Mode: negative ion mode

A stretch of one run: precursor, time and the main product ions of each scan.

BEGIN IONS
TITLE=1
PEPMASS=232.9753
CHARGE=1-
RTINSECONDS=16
146.026 999
152.984 265
92.049 248
151.017 237
113.064 205
78.960 196
164.074 192
197.915 189
75.023 178
177.959 169
148.010 163
147.010 158
136.037 157
118.029 148
203.992 148
112.990 125
200.872 121
163.894 102
164.020 98
193.069 95
116.951 88
87.079 86
END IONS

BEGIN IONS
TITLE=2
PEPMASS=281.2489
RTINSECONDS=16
126.905 999
281.248 496
239.051 284
238.051 215
195.135 175
102.055 156
81.034 154
177.018 127
219.136 125
96.959 98
238.880 77
169.048 73
238.793 69
162.057 68
262.916 67
96.871 64
98.927 59
213.054 57
277.334 57
200.857 54
205.791 53
70.888 50
END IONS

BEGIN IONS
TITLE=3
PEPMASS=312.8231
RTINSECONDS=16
126.905 999
271.052 756
227.061 185
199.031 166
229.040 90
173.999 69
172.019 54
272.054 50
185.050 49
END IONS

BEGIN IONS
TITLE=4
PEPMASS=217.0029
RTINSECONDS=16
118.993 999
174.993 495
116.928 358
161.000 330
125.048 311
190.042 306
132.983 270
137.007 214
173.956 203
199.850 203
113.910 195
88.031 189
96.985 140
204.140 131
110.016 125
74.928 120
209.795 117
120.924 116
211.180 116
191.028 107
133.066 96
206.983 96
END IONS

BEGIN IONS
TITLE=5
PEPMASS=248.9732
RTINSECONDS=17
248.973 999
198.914 97
196.917 90
162.019 85
204.856 84
129.934 71
91.020 64
214.928 63
208.180 63
164.958 50
220.074 48
111.018 41
208.988 39
126.905 27
120.142 23
149.870 21
203.193 21
128.026 21
189.852 21
72.057 19
228.995 18
124.951 17
END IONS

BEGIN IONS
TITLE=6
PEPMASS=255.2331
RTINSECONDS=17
255.233 999
196.974 126
111.043 111
142.028 106
165.980 74
137.052 69
136.985 55
88.066 49
159.187 47
161.130 46
181.888 44
168.967 38
166.066 36
211.805 32
155.178 30
182.031 27
89.951 26
107.959 26
END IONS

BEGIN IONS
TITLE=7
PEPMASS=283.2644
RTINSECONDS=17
283.266 999
126.905 584
196.915 85
200.076 73
243.040 65
121.030 57
194.046 57
91.016 56
186.998 54
206.986 53
88.932 49
198.019 46
131.038 40
109.941 39
99.924 38
255.846 33
140.128 33
107.096 33
232.958 29
144.051 26
END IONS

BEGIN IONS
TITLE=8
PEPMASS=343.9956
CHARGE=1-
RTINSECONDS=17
212.024 999
200.973 616
283.263 591
227.982 543
343.993 487
256.017 456
300.009 267
256.062 251
183.995 240
197.003 232
156.984 229
227.164 210
325.016 204
156.944 189
257.017 187
248.975 156
226.045 149
228.982 149
168.981 146
213.033 146
242.031 144
284.267 141
END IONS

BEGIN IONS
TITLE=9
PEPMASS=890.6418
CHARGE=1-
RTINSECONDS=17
890.642 999
534.808 9
829.696 8
505.247 7
539.788 6
508.347 6
END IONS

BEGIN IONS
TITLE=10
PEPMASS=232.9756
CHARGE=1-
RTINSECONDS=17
146.024 999
147.008 375
146.986 169
148.012 161
147.027 142
108.008 141
118.994 137
218.905 129
118.028 125
138.024 119
196.931 96
119.118 91
166.064 91
221.097 90
144.033 89
75.025 83
139.016 66
152.199 60
154.833 57
155.979 57
163.823 57
84.007 48
END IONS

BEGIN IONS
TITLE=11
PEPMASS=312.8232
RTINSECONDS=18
126.905 999
271.052 965
227.062 270
199.031 183
229.041 134
173.999 115
272.055 98
172.019 89
185.050 45
211.032 44
END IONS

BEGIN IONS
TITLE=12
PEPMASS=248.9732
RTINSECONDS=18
248.973 999
162.018 113
137.046 77
119.052 47
198.925 46
215.928 42
126.901 40
164.073 36
162.870 32
209.024 30
120.921 27
162.924 22
217.855 21
240.055 21
91.986 19
77.916 18
168.003 18
174.873 17
188.911 15
END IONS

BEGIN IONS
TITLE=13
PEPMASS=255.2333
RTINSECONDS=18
255.232 999
138.020 170
196.977 134
200.909 113
178.959 103
170.034 86
123.900 82
181.226 79
164.943 75
151.916 66
109.041 62
228.193 62
160.038 61
89.096 57
91.915 54
153.046 52
120.833 49
90.941 47
193.775 45
137.004 45
160.107 43
211.876 41
END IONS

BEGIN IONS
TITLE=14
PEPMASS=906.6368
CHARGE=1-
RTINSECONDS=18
906.636 999
869.815 9
828.801 8
768.507 8
510.446 8
540.307 8
795.406 8
841.516 7
647.408 7
643.923 6
646.854 6
740.942 6
903.207 6
316.286 6
863.736 6
83.025 5
399.403 5
872.601 5
441.315 5
674.518 5
END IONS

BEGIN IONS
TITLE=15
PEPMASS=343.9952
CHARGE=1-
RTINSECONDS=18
256.015 999
227.983 794
200.973 740
212.025 697
283.269 601
185.948 599
186.948 510
257.012 443
226.975 369
168.971 352
300.007 352
184.940 305
343.993 266
210.917 219
101.926 217
136.041 200
114.975 174
138.974 172
145.051 161
171.990 157
178.779 157
157.984 143
END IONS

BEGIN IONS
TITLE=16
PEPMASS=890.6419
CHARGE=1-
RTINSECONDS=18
890.642 999
755.709 8
506.013 8
770.376 8
489.527 7
803.849 7
828.673 6
626.136 6
830.704 6
837.740 6
132.869 5
516.826 5
609.102 5
END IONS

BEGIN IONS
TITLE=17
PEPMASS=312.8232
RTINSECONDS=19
126.905 999
271.052 765
227.061 177
229.041 119
199.031 99
272.054 74
173.998 64
211.030 46
172.019 40
END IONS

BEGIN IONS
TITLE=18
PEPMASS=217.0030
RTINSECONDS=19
174.992 999
156.983 510
126.905 440
161.004 347
113.935 334
118.992 257
114.974 242
148.044 211
159.035 187
114.146 154
121.034 148
177.913 134
177.032 129
189.235 116
185.066 113
74.107 109
120.924 102
197.040 93
207.165 83
191.025 77
END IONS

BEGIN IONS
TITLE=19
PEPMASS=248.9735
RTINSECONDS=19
248.973 999
162.020 72
164.033 68
119.023 68
221.029 56
94.994 51
196.912 43
75.024 39
134.025 35
109.062 32
134.073 31
214.930 29
205.023 28
96.959 26
125.898 26
189.032 25
126.907 24
133.157 23
122.031 23
147.006 22
191.050 22
71.012 21
END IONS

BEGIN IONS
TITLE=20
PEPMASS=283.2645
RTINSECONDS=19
283.264 999
126.904 493
196.059 66
166.038 59
92.997 55
164.142 53
137.038 52
265.856 46
152.932 45
147.024 42
176.953 40
177.163 35
135.008 32
238.056 29
190.238 28
240.831 26
81.868 26
227.207 26
158.192 24
143.841 24
270.786 23
142.046 22
END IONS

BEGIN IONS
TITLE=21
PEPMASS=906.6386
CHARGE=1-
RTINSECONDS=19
906.638 999
565.289 15
552.440 11
617.458 11
545.617 8
528.318 8
877.278 8
790.518 8
848.664 8
415.219 8
762.254 7
96.961 7
612.897 6
519.531 6
883.944 6
834.034 6
797.179 5
219.034 5
END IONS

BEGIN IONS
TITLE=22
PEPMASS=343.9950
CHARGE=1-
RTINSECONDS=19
227.984 999
200.973 972
256.015 789
226.976 688
283.263 661
184.943 588
212.025 543
156.985 451
300.008 373
185.953 344
183.997 308
137.026 300
168.970 265
141.959 245
169.990 218
214.025 200
301.009 200
329.200 197
167.962 192
160.919 189
257.017 183
119.034 180
END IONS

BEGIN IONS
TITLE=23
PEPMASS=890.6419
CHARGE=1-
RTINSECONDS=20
890.641 999
829.690 9
718.859 6
669.818 6
541.343 5
END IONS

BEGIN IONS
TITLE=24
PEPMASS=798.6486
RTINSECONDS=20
798.648 999
618.588 175
619.591 128
620.594 114
742.582 65
101.024 64
119.035 50
636.605 36
742.599 34
113.023 33
639.627 31
355.321 31
722.860 30
619.738 29
755.133 29
509.111 26
766.098 24
280.261 24
308.281 24
113.988 21
655.210 21
646.308 20
END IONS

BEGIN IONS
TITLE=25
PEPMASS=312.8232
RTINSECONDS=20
126.905 999
271.052 702
227.062 230
199.031 135
229.041 95
173.999 84
272.054 79
172.020 62
END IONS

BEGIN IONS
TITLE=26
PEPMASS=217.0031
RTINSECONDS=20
174.993 999
118.994 612
156.982 555
161.003 547
147.009 310
114.066 276
147.054 258
184.004 256
149.824 210
138.946 201
114.086 190
132.857 174
165.985 145
171.118 126
170.955 121
135.964 115
201.068 100
END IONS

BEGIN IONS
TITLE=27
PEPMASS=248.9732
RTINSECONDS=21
248.974 999
126.904 187
214.924 155
120.046 111
176.012 104
96.961 75
162.019 63
166.012 63
134.025 55
132.043 53
218.917 51
78.035 45
170.889 44
123.903 34
224.245 33
195.059 33
209.870 30
242.255 28
214.889 26
81.952 24
154.149 22
175.827 22
END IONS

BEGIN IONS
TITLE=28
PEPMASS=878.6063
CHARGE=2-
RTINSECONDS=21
878.606 999
880.617 350
881.620 137
528.492 15
881.160 15
431.770 14
END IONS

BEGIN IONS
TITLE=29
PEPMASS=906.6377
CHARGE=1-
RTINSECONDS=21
906.638 999
515.563 11
633.047 8
871.999 7
578.603 7
529.839 7
431.192 7
834.357 7
574.463 7
567.065 6
492.009 6
717.834 6
778.219 5
END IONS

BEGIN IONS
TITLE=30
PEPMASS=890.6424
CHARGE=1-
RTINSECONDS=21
890.642 999
853.473 9
525.967 8
376.951 8
883.098 7
518.497 6
626.383 6
830.696 6
523.418 5
846.225 5
END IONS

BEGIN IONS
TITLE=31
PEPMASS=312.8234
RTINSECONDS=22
126.905 999
271.052 192
END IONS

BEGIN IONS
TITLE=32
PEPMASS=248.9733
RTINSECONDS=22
248.973 999
120.045 107
162.020 104
129.937 95
233.018 83
107.047 45
101.015 43
178.956 38
144.971 33
236.818 26
178.878 24
163.042 24
244.250 23
85.074 23
132.139 23
140.892 21
177.918 21
81.078 19
135.993 15
218.021 15
END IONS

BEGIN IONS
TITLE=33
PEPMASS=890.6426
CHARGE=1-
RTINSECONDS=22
890.642 999
587.031 20
306.076 20
506.926 14
616.957 13
589.015 12
882.876 12
572.078 11
829.687 11
581.194 11
323.028 11
558.069 10
566.745 10
765.106 10
875.283 9
686.780 9
325.066 8
502.890 8
674.861 7
504.755 7
717.145 7
417.845 7
END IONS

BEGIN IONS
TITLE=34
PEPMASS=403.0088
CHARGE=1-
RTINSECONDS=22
128.035 999
116.929 553
98.955 396
239.068 300
146.047 291
279.005 239
96.959 203
134.046 202
158.925 201
257.079 180
165.962 174
217.009 139
78.958 139
111.019 132
195.077 128
260.997 117
339.077 117
211.007 115
138.980 103
286.078 98
164.994 95
219.975 94
END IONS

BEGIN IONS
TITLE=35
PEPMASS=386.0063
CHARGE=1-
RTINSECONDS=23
134.049 999
96.008 802
96.959 674
221.126 555
128.035 539
130.050 507
249.892 495
299.125 455
235.137 452
213.061 437
141.017 435
318.047 420
272.956 405
155.047 402
154.014 400
158.925 400
143.015 397
300.064 397
314.060 380
153.071 367
374.265 352
127.052 350
END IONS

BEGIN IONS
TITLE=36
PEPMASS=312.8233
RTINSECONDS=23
126.905 999
END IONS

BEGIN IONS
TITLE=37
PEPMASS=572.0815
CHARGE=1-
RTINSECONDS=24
572.081 999
304.983 372
346.057 277
408.012 234
328.046 112
272.957 104
540.056 37
96.969 32
347.060 30
409.014 29
158.924 28
243.028 27
305.989 20
78.959 19
211.002 16
174.981 16
134.047 16
END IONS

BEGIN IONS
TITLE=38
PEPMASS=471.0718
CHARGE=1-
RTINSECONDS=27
346.056 999
124.007 459
347.058 156
328.061 123
168.029 84
196.022 83
347.037 77
267.074 76
174.040 65
181.966 64
96.969 62
128.034 62
146.046 61
132.030 60
78.958 53
325.941 53
211.001 52
88.040 45
143.046 44
145.062 41
269.958 40
END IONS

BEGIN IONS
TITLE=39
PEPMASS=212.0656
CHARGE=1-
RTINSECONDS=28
88.040 999
78.959 170
130.087 66
140.012 48
END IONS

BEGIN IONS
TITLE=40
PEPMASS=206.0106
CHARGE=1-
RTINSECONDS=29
124.007 999
79.957 581
126.002 49
125.008 48
END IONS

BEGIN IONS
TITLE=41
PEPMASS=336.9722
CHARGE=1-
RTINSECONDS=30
141.016 999
145.061 96
142.020 55
156.990 48
127.051 40
END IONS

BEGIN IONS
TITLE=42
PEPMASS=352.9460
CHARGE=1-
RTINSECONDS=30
156.990 999
134.048 93
158.990 49
141.016 48
END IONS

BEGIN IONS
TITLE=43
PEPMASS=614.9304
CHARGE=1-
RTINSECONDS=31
141.017 999
223.020 244
320.998 194
238.993 78
156.990 67
124.007 57
142.020 53
262.955 49
END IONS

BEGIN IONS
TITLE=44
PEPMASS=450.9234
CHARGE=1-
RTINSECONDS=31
156.991 999
158.989 79
141.017 71
157.994 60
END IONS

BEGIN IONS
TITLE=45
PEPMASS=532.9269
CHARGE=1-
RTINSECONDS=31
141.016 999
156.992 168
238.994 73
142.020 45
END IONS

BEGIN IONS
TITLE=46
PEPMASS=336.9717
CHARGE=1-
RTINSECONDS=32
141.016 999
145.061 122
78.959 58
140.012 52
142.021 49
156.992 42
127.051 41
END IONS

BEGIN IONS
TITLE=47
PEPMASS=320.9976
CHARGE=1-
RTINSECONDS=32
141.017 999
124.007 275
145.061 225
78.959 130
145.098 122
140.011 122
127.050 81
154.061 52
128.034 47
END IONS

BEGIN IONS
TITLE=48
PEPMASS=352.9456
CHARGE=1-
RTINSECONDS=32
134.047 999
156.992 178
135.050 62
296.082 52
89.024 49
131.081 46
141.016 40
END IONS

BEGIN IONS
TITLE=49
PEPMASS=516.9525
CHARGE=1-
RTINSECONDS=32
141.016 999
124.007 86
259.972 79
145.061 73
223.019 62
142.019 56
227.065 43
END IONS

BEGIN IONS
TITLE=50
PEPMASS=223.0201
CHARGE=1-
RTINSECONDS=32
124.007 999
79.957 561
145.098 386
110.072 352
78.958 337
127.050 224
154.062 185
134.048 166
141.016 144
145.062 106
126.003 97
109.041 91
128.034 75
107.036 50
END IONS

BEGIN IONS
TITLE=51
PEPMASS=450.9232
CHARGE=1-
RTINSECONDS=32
156.992 999
141.018 262
158.990 200
145.014 111
359.043 100
158.178 77
157.149 67
113.021 59
157.994 58
158.054 53
231.031 49
173.106 46
131.083 45
134.046 42
157.906 41
236.872 40
130.065 40
END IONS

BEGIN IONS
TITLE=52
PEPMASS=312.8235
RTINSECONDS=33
126.905 999
242.081 64
END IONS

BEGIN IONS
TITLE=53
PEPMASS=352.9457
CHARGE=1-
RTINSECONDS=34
134.047 999
135.048 54
89.024 46
END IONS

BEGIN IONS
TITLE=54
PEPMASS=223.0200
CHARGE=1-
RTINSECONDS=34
110.072 999
124.007 388
78.958 336
154.061 296
134.048 280
79.957 176
135.031 136
145.098 133
145.061 130
127.050 85
81.044 84
92.026 79
125.900 75
137.036 69
93.046 61
80.038 57
126.004 50
107.035 49
74.024 40
END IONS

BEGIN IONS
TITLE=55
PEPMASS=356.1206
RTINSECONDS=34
134.047 999
135.048 65
89.024 57
END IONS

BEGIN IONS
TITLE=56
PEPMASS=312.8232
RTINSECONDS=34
126.905 999
END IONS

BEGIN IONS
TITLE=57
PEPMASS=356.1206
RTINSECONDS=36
134.047 999
135.049 112
89.024 64
107.036 44
END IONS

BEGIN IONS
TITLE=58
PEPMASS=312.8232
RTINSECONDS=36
126.905 999
END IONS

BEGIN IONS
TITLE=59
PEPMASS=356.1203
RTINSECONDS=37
134.047 999
73.004 91
309.317 91
310.319 90
97.028 80
200.956 76
265.107 69
73.039 59
242.981 58
92.024 57
308.034 54
137.100 48
263.902 47
141.016 46
177.095 46
122.061 46
89.024 45
179.107 44
193.124 43
124.006 41
114.025 41
295.014 41
END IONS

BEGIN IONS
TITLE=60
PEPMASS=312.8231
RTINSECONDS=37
126.905 999
271.051 45
END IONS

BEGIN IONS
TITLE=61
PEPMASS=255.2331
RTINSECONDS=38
255.234 999
78.957 252
88.038 177
153.094 117
99.924 113
96.970 111
97.065 110
109.043 107
141.067 106
158.115 106
133.029 104
164.072 104
181.123 101
83.011 100
199.171 96
138.057 96
166.050 96
163.997 85
208.981 85
109.946 85
99.043 84
140.037 83
END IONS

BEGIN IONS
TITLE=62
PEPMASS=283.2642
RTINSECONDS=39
283.264 999
126.902 284
196.098 167
224.092 145
218.958 134
123.082 82
96.992 62
170.977 55
189.129 54
225.017 54
242.062 53
157.084 51
187.132 50
166.085 49
112.003 47
171.080 47
213.034 44
150.043 43
153.058 43
197.034 37
155.010 33
198.159 30
END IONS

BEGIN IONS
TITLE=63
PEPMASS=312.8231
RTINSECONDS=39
126.905 999
271.053 56
END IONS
